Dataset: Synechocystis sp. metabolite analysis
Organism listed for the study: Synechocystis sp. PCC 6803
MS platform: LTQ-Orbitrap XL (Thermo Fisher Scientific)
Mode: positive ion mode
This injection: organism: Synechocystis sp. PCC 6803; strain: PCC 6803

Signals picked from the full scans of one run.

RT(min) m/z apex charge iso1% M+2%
6.80 208.1001 4.3e5 1 7 -
6.80 199.1804 2.7e5 1 11 -
6.85 886.5008 4.1e5 1 48 13
6.91 1092.6247 1.8e6 1 63 18
6.96 1090.6095 1.3e6 1 57 -
7.17 296.1352 4.0e5 1 11 -
7.28 1106.6043 1.1e6 1 58 18
7.38 294.1182 1.4e6 1 10 -
7.38 276.1076 2.9e5 1 10 7
7.44 310.2124 3.0e5 - - -
7.49 298.0967 1.2e6 1 11 3
7.55 171.1492 2.5e6 1 11 -
7.55 187.1263 5.5e5 - - -
7.73 401.1140 3.1e5 1 12 -
7.78 245.0767 1.2e7 1 10 1
7.83 270.0641 3.5e5 - - -
7.93 294.1182 2.6e5 - - -
8.08 541.2805 5.0e5 - - -
8.13 384.1148 4.9e5 1 14 -
8.13 1125.6187 3.1e5 - - -
8.17 247.0924 3.3e5 1 8 -
8.23 980.5363 2.7e5 1 59 17
8.27 1124.6161 5.1e5 - - -
8.27 1147.7575 3.2e5 1 38 -
8.32 1118.7230 6.9e5 - - -
8.38 300.0746 3.1e6 1 11 4
8.38 282.0641 1.4e6 1 8 4
8.38 599.1422 3.3e5 - - -
8.38 322.0565 3.1e5 - - -
8.38 491.1189 2.6e5 1 16 -
8.47 1119.7263 4.7e5 - - -
8.47 1146.7540 4.4e5 - - -
8.52 479.1871 3.9e5 1 26 -
8.57 540.9464 1.1e6 - - -
8.62 192.0516 2.7e6 - - -
8.68 194.0672 1.5e6 1 7 -
8.77 938.4891 4.0e5 1 47 12
8.97 708.5407 7.7e6 1 45 12
8.97 924.4734 3.8e5 1 39 13
9.03 192.0516 2.7e6 1 7 -
9.14 434.1953 9.6e5 1 18 4
9.34 242.0692 3.0e5 1 7 -
9.58 166.0861 3.3e6 1 15 -
9.58 1254.6782 7.2e5 1 70 25
9.58 258.0641 3.3e5 - - -
9.63 1252.6626 4.3e5 1 68 -
9.63 791.2877 3.6e5 1 26 6
9.68 252.1090 2.6e6 1 10 -
9.68 188.0705 4.2e5 - - -
9.78 166.0862 1.1e7 1 10 -
9.83 609.2804 4.7e6 1 37 7
9.83 205.0971 3.9e6 1 12 -
9.83 268.1039 2.3e6 1 11 -
9.83 152.0567 1.4e6 1 3 -
9.83 811.9177 1.3e6 - - -
9.83 192.1594 8.3e5 1 8 -
9.83 275.1600 4.6e5 1 9 -
10.24 1268.6573 3.8e5 1 63 36
10.34 218.1023 7.4e5 1 8 -
10.34 281.1494 6.3e5 1 19 -
10.39 811.4166 3.9e6 - - -
10.42 268.1113 1.1e6 - - -
10.45 268.0877 5.2e5 1 10 -
10.45 268.0941 4.7e5 1 17 -
10.48 268.1036 1.9e8 1 11 1
10.48 215.1880 5.0e5 2 22 -
10.48 955.3991 4.0e5 1 39 13
10.51 810.4148 9.0e6 2 89 -
10.51 269.1021 3.0e6 - - -
10.51 268.1096 2.2e6 1 12 60
10.51 268.0965 1.9e6 1 4 -
10.51 268.0984 1.7e6 - - -
10.51 268.1177 6.5e5 1 9 -
10.51 268.0921 5.8e5 1 13 -
10.51 268.1148 4.5e5 1 13 -
10.51 1139.6519 2.8e5 1 76 25
10.54 295.1287 4.5e6 1 15 1
10.54 261.1390 2.7e5 - - -
10.60 261.1444 2.8e7 1 13 1
10.63 261.1501 2.7e5 - - -
10.66 350.1168 1.1e6 - - -
10.66 334.1395 2.8e5 1 15 -
10.69 222.0972 1.5e6 1 8 1
10.69 204.0866 7.8e5 1 7 -
10.69 812.4191 3.4e5 - - -
10.84 1119.7263 3.6e5 1 38 -
10.84 152.0550 2.8e5 - - -
10.88 150.0583 3.8e5 - - -
10.92 544.2361 5.2e5 1 23 -
10.96 284.1044 3.6e5 1 15 -
10.96 293.1164 2.9e5 1 11 -
10.99 284.0987 4.6e7 1 11 1
10.99 285.0965 8.0e5 - - -
10.99 220.1179 7.3e5 1 9 -
11.04 152.0566 5.6e6 - - -
11.04 567.1905 2.4e6 1 21 3
11.04 951.9606 4.1e5 2 98 -
11.04 306.0807 3.7e5 1 9 -
11.04 284.1062 3.7e5 1 14 109
11.04 850.2825 2.7e5 1 31 -
11.13 150.0583 4.6e6 1 6 3
11.22 180.0516 3.2e5 - - -
11.27 192.0516 1.9e6 - - -
11.27 171.1492 7.5e5 - - -
11.27 222.0972 7.2e5 1 7 -
11.27 204.0866 6.2e5 1 7 -
11.32 1703.9563 7.7e5 2 196 -
11.32 162.0760 6.9e5 - - -
11.37 1136.3071 1.3e6 3 179 -
11.37 168.9896 3.1e5 - - -
11.43 212.0917 2.8e5 - - -
11.48 497.1976 1.1e6 1 21 2
11.48 189.1233 3.8e5 1 7 -
11.48 1706.4628 2.8e5 1 20 -
11.53 162.0761 1.8e6 1 5 -
11.53 540.6121 1.2e6 - - -
11.74 182.0811 1.5e7 1 3 -
11.78 279.1008 1.2e7 1 11 4
11.82 165.0546 9.7e5 1 7 -
11.82 247.1330 3.1e5 - - -
11.82 247.1247 3.0e5 - - -
11.82 610.2181 2.8e5 1 32 -
11.87 247.1287 2.4e7 1 11 1
11.96 200.0587 8.0e5 1 4 2
12.01 173.1397 4.4e5 1 5 -
12.11 354.0786 1.9e6 1 12 9
12.11 185.0669 1.7e6 1 5 -
12.11 167.0563 5.2e5 - - -
12.11 217.1546 4.2e5 1 7 -
12.16 872.9221 4.6e5 2 78 -
12.16 251.0365 3.1e5 - - -
12.27 255.1073 5.3e6 1 11 2
12.27 277.0892 5.9e5 1 8 -
12.27 509.2074 5.1e5 1 18 -
12.27 231.1702 3.6e5 1 10 -
12.32 1141.6388 2.6e6 3 190 -
12.32 1711.9537 2.0e6 2 183 -
12.32 274.0807 4.3e5 2 20 -
12.32 167.5440 3.5e5 2 12 -
12.42 390.1368 3.4e5 1 16 -
12.42 856.9820 2.8e5 - - -
12.48 311.1236 2.0e6 1 13 -
12.48 368.1550 1.4e6 1 14 -
12.48 222.0972 4.9e5 - - -
12.53 1827.4876 3.2e5 - - -
12.53 175.1077 2.7e5 - - -
12.58 924.9458 1.7e6 2 98 -
12.58 597.2171 4.6e5 - - -
12.58 421.1134 3.1e5 - - -
12.58 1217.9926 2.8e5 3 181 -
12.61 345.1324 1.7e6 - - -
12.61 819.7508 7.3e5 1 34 -
12.61 1039.4768 7.3e5 2 105 -
12.61 574.1945 5.6e5 - - -
12.61 839.3461 3.4e5 - - -
12.61 1295.0148 3.0e5 - - -
12.61 707.1665 2.7e5 - - -
12.61 1295.3481 2.7e5 - - -
12.65 934.2819 2.7e6 1 35 11
12.65 1163.3443 2.7e6 1 41 16
12.65 705.2199 2.3e6 1 19 13
12.65 1392.4064 2.1e6 1 52 32
12.65 1048.8130 8.8e5 2 74 -
12.65 247.0957 7.4e5 - - -
12.65 934.7834 7.0e5 2 136 -
12.65 230.0628 6.4e5 - - -
12.65 1277.8755 5.4e5 2 81 -
12.65 1163.8459 4.8e5 1 53 -
12.65 1621.4684 4.6e5 1 122 89
12.65 1154.0083 3.6e5 2 113 -
12.65 820.2524 3.6e5 2 69 -
12.65 1167.3203 3.3e5 - - -
12.65 1392.9081 3.3e5 1 57 -
12.65 203.1390 2.9e5 - - -
12.65 803.2565 2.7e5 - - -
12.68 289.1062 2.9e5 - - -
12.68 1381.7223 2.8e5 3 134 -
12.72 230.0690 9.8e7 1 7 4
12.72 459.1310 6.6e7 1 13 9
12.72 688.1931 2.8e7 1 22 12
12.72 917.2554 1.8e7 1 31 14
12.72 1375.3799 6.4e6 1 69 39
12.72 1031.7864 3.1e6 2 73 -
12.72 1146.8191 2.4e6 1 56 15
12.72 1375.8812 1.8e6 2 239 -
12.72 1154.8311 1.5e6 1 72 28
12.72 925.7686 1.5e6 2 68 -
12.72 1489.9106 1.3e6 2 119 -
12.72 811.2375 1.2e6 2 57 -
12.72 1604.9431 1.1e6 2 251 -
12.72 1269.3619 1.0e6 2 92 -
12.72 1155.3323 9.5e5 2 112 -
12.72 1383.8931 9.0e5 1 96 36
12.72 917.7568 8.9e5 1 54 -
12.72 231.0688 7.3e5 - - -
12.72 696.7064 6.3e5 - - -
12.72 1605.7760 6.3e5 1 36 -
12.72 1384.3964 6.2e5 2 141 -
12.72 1528.7552 5.7e5 1 95 -
12.72 1835.0046 5.6e5 2 157 -
12.72 1834.0047 5.3e5 2 196 -
12.72 1498.4238 5.2e5 2 107 -
12.72 1528.4222 4.5e5 1 140 -
12.72 504.1889 4.3e5 - - -
12.72 1911.1914 4.2e5 - - -
12.72 1375.7136 4.1e5 1 95 -
12.72 1612.9549 3.9e5 2 140 -
12.72 1611.4518 3.9e5 - - -
12.72 1759.1494 3.6e5 - - -
12.72 1681.1305 3.6e5 1 133 -
12.72 1458.0771 3.6e5 1 69 70
12.72 1687.4724 3.3e5 - - -
12.72 1377.0465 3.2e5 - - -
12.72 1394.8825 3.1e5 2 128 -
12.72 1834.1700 3.0e5 3 339 -
12.72 1457.7437 3.0e5 1 97 -
12.72 1299.0258 2.9e5 3 119 -
12.72 1451.7334 2.9e5 3 138 -
12.72 1843.0177 2.9e5 1 72 -
12.72 1763.8265 2.8e5 1 62 -
12.72 1228.3475 2.7e5 - - -
12.76 1146.3177 1.3e7 1 51 26
12.76 1604.4419 2.5e6 1 107 61
12.76 1260.8487 2.2e6 2 97 -
12.76 1040.2998 1.6e6 2 80 -
12.76 1833.5035 7.0e5 1 148 -
12.76 1529.0888 5.9e5 1 81 -
12.76 1718.9725 5.7e5 2 132 -
12.76 1681.7969 5.1e5 1 58 -
12.76 1758.4842 4.8e5 - - -
12.76 1386.3680 4.5e5 2 126 -
12.76 928.7479 4.3e5 2 93 -
12.76 1757.8176 4.2e5 1 76 -
12.76 1681.4626 4.1e5 1 85 -
12.76 1606.1087 3.9e5 3 400 -
12.76 152.8206 3.8e5 - - -
12.76 1500.8969 3.8e5 2 142 -
12.76 1910.8575 3.7e5 1 60 -
12.76 459.1131 3.3e5 - - -
12.76 1911.5260 3.2e5 - - -
12.76 1604.7759 3.2e5 3 165 -
12.76 1223.0062 2.7e5 1 73 -
12.79 481.1129 7.2e6 1 12 9
12.79 230.0642 1.0e6 - - -
12.79 928.2465 7.8e5 1 51 -
12.79 1157.3084 7.8e5 2 101 -
12.79 1606.9418 5.1e5 2 117 -
12.79 459.1168 4.0e5 - - -
12.79 459.1459 4.0e5 - - -
12.79 230.0568 3.7e5 - - -
12.79 1458.4100 3.3e5 - - -
12.79 1610.7844 2.9e5 - - -
12.79 1223.3392 2.9e5 - - -
12.82 710.1750 4.6e6 1 18 12
12.82 939.2373 3.9e6 1 31 14
12.82 1397.3608 1.1e6 1 70 47
12.82 1042.7776 1.0e6 2 66 -
12.82 230.0740 8.6e5 - - -
12.82 1271.8389 7.9e5 2 84 -
12.82 275.1270 7.6e5 - - -
12.82 1282.8291 3.7e5 2 81 -
12.82 459.1191 3.5e5 - - -
12.82 1509.4129 3.5e5 1 89 46
12.82 1626.4199 3.1e5 1 103 71
12.86 1168.2996 4.5e6 1 36 21
12.86 822.2285 8.9e5 2 64 -
12.86 936.7597 8.3e5 2 60 -
12.86 1051.2909 6.7e5 2 76 -
12.86 1165.8217 6.2e5 2 76 -
12.86 230.0757 5.4e5 - - -
12.86 1280.3521 5.1e5 2 84 -
12.86 1395.8833 3.8e5 - - -
12.86 230.0584 3.4e5 - - -
12.86 1510.9163 3.2e5 - - -
12.86 1054.2700 3.2e5 2 88 -
12.86 1397.8609 2.9e5 2 271 -
12.89 230.1860 8.0e5 - - -
12.89 824.7064 7.7e5 2 53 -
12.89 1053.7689 5.3e5 1 52 -
12.89 939.7388 4.0e5 - - -
12.89 1168.8006 3.6e5 - - -
12.89 1155.0101 2.9e5 - - -
12.89 230.0600 2.7e5 - - -
12.93 252.0511 9.0e6 1 7 4
12.93 233.1130 2.2e6 1 9 -
12.93 838.3427 9.4e5 - - -
12.93 462.1750 5.9e5 1 17 -
12.93 1040.4792 4.1e5 - - -
12.93 421.1133 2.9e5 - - -
12.93 309.0426 2.8e5 - - -
12.93 691.2371 2.6e5 - - -
13.05 540.6121 8.3e5 3 89 -
13.05 277.1029 7.8e5 1 11 -
13.05 274.0330 4.1e5 - - -
13.05 245.1130 2.9e5 1 13 -
13.10 192.0516 7.9e5 1 7 -
13.19 216.1706 6.7e5 1 9 -
13.23 609.2805 3.4e6 - - -
13.23 811.9178 1.1e6 - - -
13.31 368.1550 4.6e5 1 14 -
13.31 390.1369 3.4e5 1 15 -
13.35 277.0893 1.9e6 1 9 2
13.35 255.1073 8.4e5 1 8 -
13.39 810.4148 6.2e6 2 87 -
13.39 161.0918 5.6e5 - - -
13.39 812.4191 2.7e5 - - -
13.39 345.0767 2.7e5 1 11 -
13.43 1123.6780 6.7e6 1 69 25
13.43 610.2839 1.2e6 - - -
13.50 161.0921 4.0e6 1 6 1
13.50 247.0577 1.8e6 1 6 2
13.54 161.0920 4.0e6 1 6 1
13.54 269.0396 1.1e6 1 6 1
13.54 291.0215 4.0e5 1 6 -
13.58 203.1138 3.4e5 1 7 -
13.62 171.0053 7.2e5 - - -
13.62 189.1233 5.3e5 1 21 -
13.62 821.4057 5.1e5 2 94 -
13.62 214.9692 3.6e5 - - -
13.62 271.1879 3.5e5 - - -
13.66 322.1066 6.3e5 1 12 4
13.70 189.1234 1.3e6 1 9 -
13.80 230.1011 5.6e5 1 8 40
13.80 228.0979 4.0e5 1 8 -
13.84 230.0956 5.3e7 1 9 4
13.84 459.1840 1.2e7 1 19 9
13.84 688.2728 1.1e6 1 29 13
13.84 231.0935 5.6e5 1 7 35
13.88 481.1660 5.0e6 1 19 8
13.88 710.2546 7.6e5 1 29 10
13.88 186.1059 7.4e5 1 6 -
13.88 924.9592 7.3e5 2 100 -
13.88 838.3693 4.8e5 1 43 -
13.92 252.0776 8.0e6 1 10 4
13.92 274.0595 7.4e5 1 11 5
13.92 503.1480 4.6e5 1 19 5
13.92 230.0904 4.4e5 - - -
13.92 230.0996 4.1e5 - - -
13.92 268.0515 3.6e5 1 8 -
14.10 219.0975 1.4e7 1 9 1
14.10 312.1164 1.0e6 - - -
14.10 241.0793 3.5e5 - - -
14.10 188.0917 3.3e5 - - -
14.10 957.3900 2.8e5 1 45 -
14.10 935.4080 2.7e5 1 45 -
14.14 290.1345 1.0e7 1 13 -
14.14 189.1233 4.1e5 - - -
14.18 328.0903 1.0e6 - - -
14.18 158.9220 3.9e5 - - -
14.18 295.0091 2.7e5 - - -
14.22 274.8732 2.9e6 - - -
14.22 190.9119 2.0e6 - - -
14.22 358.8345 1.8e6 - - -
14.22 442.7958 1.4e6 - - -
14.22 292.8452 1.3e6 - - -
14.22 374.8084 1.1e6 - - -
14.22 258.8993 7.9e5 - - -
14.22 342.8606 6.6e5 - - -
14.22 212.8518 6.2e5 - - -
14.22 276.8713 6.1e5 - - -
14.22 360.8326 5.3e5 - - -
14.22 366.0462 3.9e5 - - -
14.22 196.8779 3.7e5 - - -
14.22 296.8130 3.5e5 - - -
14.22 280.8391 2.7e5 - - -
14.28 206.8858 4.8e6 - - -
14.28 290.8471 4.3e6 - - -
14.28 208.8840 1.1e6 - - -
14.28 161.0920 5.1e5 - - -
14.34 345.8893 1.8e6 - - -
14.34 245.9541 1.3e6 - - -
14.34 329.9153 1.2e6 - - -
14.34 429.8506 8.2e5 - - -
14.34 413.8767 7.6e5 - - -
14.34 497.8380 6.1e5 - - -
14.34 513.8120 5.7e5 - - -
14.34 347.8874 4.9e5 - - -
14.34 568.8542 4.4e5 - - -
14.34 581.7994 4.2e5 - - -
14.34 597.7735 4.0e5 - - -
14.34 552.8802 4.0e5 - - -
14.34 636.8417 3.2e5 - - -
14.34 431.8488 2.9e5 - - -
14.34 313.9414 2.9e5 - - -
14.39 223.9722 9.4e6 1 5 14
14.39 207.9982 3.2e6 1 4 6
14.39 261.9280 2.9e6 1 4 22
14.39 484.8929 6.0e5 - - -
14.39 653.9280 5.8e5 1 14 29
14.39 414.9890 5.7e5 - - -
14.39 669.9020 5.4e5 1 14 38
14.39 359.9048 4.6e5 - - -
14.39 468.9188 4.3e5 - - -
14.39 800.9814 4.1e5 1 22 29
14.39 287.1618 3.2e5 1 16 -
14.39 876.8932 3.0e5 1 19 43
14.39 343.9309 3.0e5 - - -
14.39 838.9375 2.9e5 - - -
14.39 854.9114 2.7e5 - - -
14.45 408.9811 4.9e6 1 12 21
